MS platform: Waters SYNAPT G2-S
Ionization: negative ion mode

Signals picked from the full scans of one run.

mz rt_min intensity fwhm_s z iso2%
403.195 3.71 3.3e2 14 - -
241.108 3.71 3.0e2 8 - -
513.067 3.71 2.3e2 8 - -
281.141 3.71 2.2e2 9 - -
313.166 3.71 1.6e2 14 - -
665.287 3.73 7.4e2 3 - -
399.168 3.73 7.2e2 14 - -
459.091 3.73 3.4e2 6 - -
286.038 3.73 3.3e2 11 - -
248.097 3.73 2.8e2 11 - -
449.201 3.73 2.6e2 12 - -
362.163 3.73 2.0e2 10 - -
439.161 3.73 1.8e2 18 - -
179.035 3.73 1.5e2 15 - -
189.128 3.73 1.5e2 10 - -
431.194 3.75 6.3e2 17 - -
319.139 3.75 3.7e2 7 - -
213.113 3.75 3.6e2 6 - -
193.992 3.75 2.7e2 18 - -
385.152 3.75 1.8e2 5 - -
150.002 3.75 1.7e2 20 - -
112.985 3.75 1.6e2 10 - -
145.930 3.75 1.6e2 18 - -
160.077 3.76 2.1e3 5 - -
355.105 3.76 1.5e3 4 - -
272.054 3.76 8.8e2 5 - -
445.106 3.76 4.9e2 4 - -
457.208 3.76 3.0e2 11 - -
339.057 3.76 2.4e2 17 - -
443.192 3.76 2.2e2 23 - -
172.098 3.76 2.2e2 23 - -
118.981 3.76 2.1e2 20 - -
241.145 3.78 7.0e2 5 - -
493.173 3.78 4.9e2 6 - -
520.188 3.78 3.9e2 14 - -
171.103 3.78 3.7e2 4 - -
531.053 3.78 3.5e2 3 - -
405.176 3.78 2.9e2 6 - -
489.143 3.78 2.7e2 6 - -
179.056 3.78 2.2e2 6 - -
274.012 3.78 1.9e2 10 - -
460.094 3.78 1.4e2 10 - -
271.062 3.80 1.8e3 5 1 -
469.076 3.80 1.5e3 5 1 -
688.133 3.80 7.3e2 4 1 -
253.120 3.80 6.6e2 3 - -
317.113 3.80 6.1e2 4 - -
515.082 3.80 5.3e2 5 - -
271.119 3.80 5.0e2 3 - -
227.129 3.80 4.9e2 5 - -
348.150 3.80 4.4e2 8 - -
285.171 3.80 2.9e2 5 - -
132.048 3.80 2.0e2 15 - -
351.018 3.80 2.0e2 9 - -
178.051 3.80 1.8e2 41 - -
543.048 3.80 1.6e2 10 - -
547.148 3.82 9.2e2 5 - -
303.139 3.82 4.5e2 4 - -
463.089 3.82 3.7e2 11 - -
269.139 3.82 3.7e2 5 - -
248.006 3.82 3.5e2 42 - -
313.093 3.82 2.2e2 5 - -
425.147 3.83 7.6e2 5 - -
241.109 3.83 3.8e2 6 - -
537.064 3.83 3.7e2 7 - -
638.145 3.83 2.5e2 22 - -
485.108 3.85 2.3e3 8 - -
658.159 3.85 1.1e3 5 - -
243.124 3.85 1.0e3 6 - -
501.074 3.85 9.2e2 4 - -
344.119 3.85 4.8e2 11 - -
361.024 3.85 3.8e2 41 - -
421.047 3.85 3.7e2 22 - -
267.124 3.85 2.5e2 36 - -
111.008 3.85 1.7e2 7 - -
359.173 3.85 1.4e2 6 - -
245.140 3.88 1.7e3 7 1 -
303.218 3.88 5.2e2 5 - -
549.255 3.88 4.8e2 6 - -
459.087 3.88 3.3e2 15 - -
239.129 3.88 2.2e2 8 - -
401.183 3.90 2.1e3 6 1 -
186.114 3.90 2.0e3 6 - -
387.204 3.90 2.0e3 5 - -
218.049 3.90 9.7e2 16 - -
451.160 3.90 9.1e2 5 1 -
447.130 3.90 7.2e2 6 - -
625.142 3.90 5.1e2 31 1 -
309.104 3.90 2.1e2 16 - -
132.049 3.90 2.1e2 24 - -
237.078 3.90 1.8e2 30 - -
364.016 3.90 1.4e2 20 - -
193.036 3.91 2.0e3 6 - -
322.128 3.91 1.5e3 5 1 -
336.149 3.91 8.5e2 10 1 -
495.181 3.91 7.2e2 4 - -
399.166 3.91 5.4e2 12 1 -
268.119 3.91 5.0e2 7 - -
429.214 3.91 2.3e2 25 - -
368.115 3.91 1.6e2 4 - -
345.120 3.91 1.5e2 11 - -
273.171 3.91 1.4e2 16 - -
285.182 3.93 1.4e3 4 - -
287.151 3.93 1.1e3 5 - -
380.175 3.93 1.1e3 14 - -
359.128 3.93 4.3e2 5 - -
197.080 3.93 3.2e2 5 - -
201.113 3.93 3.2e2 5 - -
146.961 3.93 2.7e2 12 - -
241.146 3.93 2.3e2 5 - -
246.991 3.93 2.1e2 5 - -
307.132 3.93 2.1e2 15 - -
431.228 3.93 1.8e2 5 - -
144.066 3.93 1.5e2 5 - -
323.161 3.93 1.5e2 6 - -
313.166 3.93 1.4e2 5 - -
637.142 3.95 6.9e2 13 - -
191.074 3.95 3.8e2 4 - -
461.109 3.95 3.7e2 4 - -
491.122 3.95 1.7e2 10 - -
282.135 3.96 1.5e3 5 - -
251.129 3.96 1.1e3 4 - -
199.097 3.96 8.4e2 4 - -
347.136 3.96 6.2e2 4 - -
273.135 3.96 4.0e2 5 - -
493.093 3.96 2.6e2 4 - -
375.164 3.96 1.9e2 10 - -
304.915 3.96 1.8e2 10 - -
427.163 3.96 1.5e2 8 - -
591.176 3.98 1.2e3 5 1 -
418.209 3.98 1.1e3 6 1 -
457.115 3.98 1.0e3 4 - -
253.051 3.98 8.1e2 4 - -
347.172 3.98 7.2e2 5 - -
349.188 3.98 7.0e2 4 - -
547.149 3.98 3.8e2 8 - -
286.037 3.98 3.7e2 16 - -
526.235 3.98 2.8e2 10 - -
411.079 3.98 1.5e2 4 - -
342.240 4.00 1.0e3 4 - -
297.097 4.00 1.0e3 5 - -
361.152 4.00 2.2e2 13 - -
391.197 4.00 2.1e2 6 - -
415.200 4.00 1.9e2 14 - -
265.143 4.00 1.6e2 15 - -
593.189 4.02 5.8e2 6 1 -
483.056 4.02 5.0e2 5 - -
427.198 4.02 5.0e2 12 - -
346.987 4.02 2.7e2 11 - -
536.180 4.02 2.2e2 11 - -
196.098 4.02 2.1e2 4 - -
167.071 4.03 2.3e3 5 - -
465.199 4.03 1.8e3 4 - -
185.118 4.03 1.8e3 11 - -
475.089 4.03 1.1e3 6 - -
273.008 4.03 8.4e2 46 - -
240.124 4.03 4.7e2 6 - -
350.005 4.03 4.1e2 12 - -
285.041 4.03 4.0e2 7 - -
409.225 4.03 3.1e2 6 - -
208.098 4.03 2.6e2 8 - -
135.045 4.03 2.6e2 10 - -
173.081 4.03 2.4e2 7 - -
475.162 4.03 2.1e2 12 - -
352.050 4.03 1.7e2 32 - -
429.178 4.03 1.7e2 12 - -
299.149 4.03 1.6e2 9 - -
261.009 4.03 1.4e2 12 - -
169.087 4.06 2.1e3 6 - -
271.050 4.06 1.3e3 7 - -
225.054 4.06 1.1e3 7 - -
373.150 4.06 1.1e3 5 1 -
435.134 4.06 8.5e2 6 - -
447.131 4.06 7.5e2 5 - -
413.150 4.06 6.8e2 5 - -
428.136 4.06 5.8e2 6 - -
255.161 4.06 3.9e2 11 - -
577.155 4.06 2.8e2 5 - -
270.021 4.06 2.4e2 5 - -
283.154 4.06 2.0e2 20 - -
306.138 4.06 1.9e2 7 - -
419.029 4.06 1.8e2 9 - -
213.115 4.06 1.7e2 15 - -
321.155 4.08 1.3e3 8 - -
218.085 4.08 8.0e2 5 - -
143.108 4.08 5.0e2 6 - -
123.081 4.08 4.6e2 6 - -
441.150 4.08 4.0e2 5 - -
305.112 4.08 3.2e2 4 - -
349.152 4.08 2.8e2 10 - -
271.068 4.08 2.7e2 18 - -
441.088 4.08 2.6e2 11 - -
270.065 4.08 2.0e2 15 - -
113.024 4.10 1.9e3 5 - -
551.213 4.10 1.9e3 4 1 -
175.025 4.10 1.8e3 5 - -
195.114 4.10 1.8e3 4 - -
242.140 4.10 1.3e3 4 - -
165.092 4.10 1.2e3 5 - -
582.164 4.10 9.3e2 4 - -
573.195 4.10 6.7e2 4 - -
164.084 4.10 6.6e2 4 - -
379.079 4.10 5.4e2 5 - -
323.113 4.10 4.5e2 3 - -
271.116 4.10 3.1e2 4 - -
271.155 4.10 2.5e2 21 - -
186.121 4.10 2.4e2 9 - -
295.133 4.10 2.1e2 7 - -
473.108 4.10 1.9e2 10 - -
425.085 4.10 1.6e2 6 - -
163.040 4.10 1.6e2 46 - -
403.194 4.10 1.5e2 14 - -
364.999 4.10 1.5e2 13 - -
323.057 4.10 1.5e2 8 - -
409.112 4.11 2.1e3 5 - -
507.150 4.11 9.9e2 4 - -
401.181 4.11 7.3e2 7 - -
560.184 4.11 7.1e2 6 - -
269.069 4.11 6.2e2 17 - -
425.184 4.11 4.9e2 6 - -
417.213 4.11 4.4e2 18 - -
425.077 4.11 4.4e2 6 - -
471.085 4.11 3.9e2 4 - -
471.189 4.11 3.4e2 4 - -
241.108 4.11 2.9e2 11 - -
309.136 4.11 1.4e2 4 - -
349.003 4.13 1.9e3 18 - -
348.148 4.13 7.9e2 13 - -
270.052 4.13 5.7e2 7 - -
347.135 4.13 5.2e2 6 - -
228.124 4.13 3.8e2 14 - -
411.080 4.13 2.2e2 6 - -
428.202 4.13 1.7e2 10 - -
218.998 4.13 1.6e2 15 - -
169.123 4.13 1.6e2 9 - -
184.098 4.15 2.0e3 4 - -
418.210 4.15 1.3e3 3 1 -
196.098 4.15 6.9e2 6 - -
429.213 4.15 5.1e2 4 - -
375.168 4.15 3.7e2 5 - -
228.125 4.15 3.3e2 14 - -
252.087 4.15 3.3e2 10 - -
281.139 4.15 2.0e2 7 - -
510.046 4.15 1.7e2 19 - -
315.185 4.15 1.6e2 4 - -
389.146 4.16 1.2e3 6 1 -
515.088 4.16 5.3e2 14 - -
186.114 4.16 4.3e2 4 - -
252.035 4.16 2.7e2 20 - -
637.133 4.16 1.6e2 8 - -
131.036 4.16 1.5e2 8 - -
266.104 4.18 1.4e3 4 - -
297.099 4.18 8.9e2 4 - -
215.002 4.18 8.4e2 58 - -
519.152 4.18 7.3e2 5 - -
383.173 4.18 4.7e2 6 - -
193.036 4.18 4.2e2 9 - -
201.130 4.18 3.1e2 5 - -
271.065 4.18 2.6e2 17 - -
294.141 4.18 2.3e2 8 - -
286.037 4.18 2.2e2 9 - -
323.063 4.18 1.9e2 10 - -
309.101 4.18 1.5e2 9 - -
313.167 4.18 1.5e2 7 - -
202.936 4.18 1.4e2 6 - -
425.181 4.18 1.4e2 7 - -
263.129 4.20 1.5e3 5 - -
405.212 4.20 6.2e2 5 - -
239.130 4.20 5.4e2 7 - -
139.076 4.20 4.1e2 5 - -
491.084 4.20 3.2e2 11 - -
294.136 4.20 1.9e2 8 - -
230.085 4.20 1.9e2 8 - -
172.077 4.20 1.8e2 29 - -
145.928 4.20 1.7e2 10 - -
346.132 4.20 1.6e2 10 - -
365.158 4.20 1.4e2 9 - -
282.096 4.22 5.8e2 5 - -
377.183 4.22 3.9e2 5 - -
199.097 4.22 3.8e2 8 - -
236.092 4.22 3.0e2 9 - -
333.009 4.22 3.0e2 23 - -
298.061 4.22 2.4e2 7 - -
455.155 4.22 2.4e2 12 - -
477.106 4.22 2.4e2 7 - -
213.111 4.22 1.7e2 19 - -
173.082 4.24 1.4e3 5 - -
129.093 4.24 5.1e2 6 - -
533.131 4.24 5.0e2 5 - -
429.177 4.24 2.7e2 8 - -
361.188 4.26 2.3e3 7 1 -
371.173 4.26 5.7e2 6 - -
243.124 4.26 4.8e2 6 - -
251.129 4.26 4.7e2 5 - -
249.076 4.26 3.0e2 5 - -
194.082 4.28 2.0e3 5 - -
184.098 4.28 1.6e3 7 - -
389.146 4.28 1.1e3 5 - -
268.039 4.28 8.1e2 5 - -
337.034 4.28 5.1e2 4 - -
262.070 4.28 4.8e2 4 - -
278.104 4.28 4.4e2 4 - -
428.196 4.28 4.1e2 7 - -
324.041 4.28 2.9e2 4 - -
311.056 4.30 1.6e3 4 - -
359.171 4.30 1.0e3 6 - -
411.130 4.30 2.8e2 10 - -
925.282 4.30 2.7e2 4 - -
625.150 4.30 1.7e2 11 - -
361.151 4.31 1.4e3 4 - -
903.293 4.31 1.1e3 3 - -
171.103 4.31 9.8e2 4 - -
268.156 4.31 7.0e2 4 - -
373.154 4.31 2.9e2 16 - -
443.147 4.31 2.8e2 4 - -
347.171 4.31 2.4e2 7 - -
254.140 4.33 1.7e3 5 1 -
515.144 4.33 5.8e2 6 - -
153.092 4.33 5.3e2 7 - -
219.065 4.33 3.5e2 5 - -
322.127 4.33 3.4e2 6 - -
433.114 4.33 1.9e2 5 - -
387.167 4.35 9.9e2 4 - -
209.093 4.35 3.4e2 4 - -
345.153 4.35 3.0e2 6 - -
314.058 4.35 2.8e2 6 - -
505.139 4.35 2.5e2 6 - -
246.017 4.35 2.1e2 9 - -
351.094 4.35 1.6e2 5 - -
243.081 4.36 1.2e3 4 - -
199.096 4.36 8.1e2 4 - -
413.108 4.36 5.1e2 6 - -
443.193 4.36 2.4e2 19 - -
429.080 4.36 2.2e2 4 - -
196.097 4.36 1.8e2 4 - -
393.158 4.36 1.8e2 9 - -
292.117 4.38 1.0e3 6 - -
277.129 4.38 1.0e3 6 - -
236.083 4.38 8.9e2 10 - -
175.025 4.38 6.6e2 5 - -
284.151 4.38 4.6e2 5 - -
277.167 4.38 4.3e2 7 - -
257.101 4.38 4.3e2 5 - -
280.073 4.38 2.9e2 14 - -
485.167 4.40 9.1e2 6 1 -
385.152 4.40 8.6e2 6 - -
155.108 4.40 4.6e2 5 - -
314.061 4.40 3.9e2 11 - -
393.067 4.40 2.8e2 5 - -
407.132 4.40 2.3e2 6 - -
355.049 4.40 2.2e2 15 - -
254.016 4.40 1.9e2 9 - -
431.229 4.40 1.9e2 11 - -
395.175 4.40 1.5e2 11 - -
321.156 4.43 1.2e3 5 - -
459.095 4.43 9.4e2 6 - -
365.019 4.43 6.5e2 18 1 -
245.140 4.43 6.0e2 7 - -
186.114 4.43 5.4e2 4 - -
306.137 4.43 4.0e2 7 - -
489.065 4.43 2.7e2 7 - -
531.023 4.43 1.7e2 9 - -
179.071 4.43 1.5e2 8 - -
449.111 4.44 1.1e3 6 1 -
223.061 4.44 7.6e2 6 - -
256.156 4.44 3.5e2 6 - -
471.090 4.44 2.5e2 6 - -
273.078 4.44 2.4e2 10 - -
304.915 4.44 2.0e2 13 - -
162.023 4.44 1.5e2 22 - -
137.024 4.46 1.3e3 10 - -
254.104 4.46 1.2e3 5 - -
656.299 4.46 9.8e2 6 2 -
373.188 4.46 9.5e2 7 - -
435.226 4.46 8.0e2 5 1 -
261.114 4.46 6.0e2 4 - -
607.132 4.46 5.2e2 23 - -
401.184 4.46 1.7e2 5 - -
255.161 4.46 1.3e2 10 - -
203.129 4.48 2.2e3 4 1 -
185.119 4.48 8.8e2 4 - -
230.139 4.48 7.2e2 4 - -
633.297 4.48 7.0e2 5 2 -
522.204 4.48 6.8e2 11 - -
283.119 4.48 5.0e2 4 - -
271.117 4.48 4.8e2 4 - -
425.145 4.48 4.5e2 8 - -
373.151 4.48 4.3e2 8 - -
380.034 4.48 2.1e2 14 - -
224.093 4.48 2.0e2 4 - -
598.124 4.48 1.9e2 21 - -
153.019 4.48 1.9e2 9 - -
511.044 4.48 1.6e2 16 - -
194.046 4.50 7.1e2 4 - -
273.171 4.50 6.9e2 6 1 -
387.203 4.50 5.3e2 4 - -
237.125 4.50 4.6e2 4 - -
299.186 4.50 4.3e2 5 - -
150.056 4.50 3.9e2 5 - -
363.077 4.50 3.9e2 21 - -
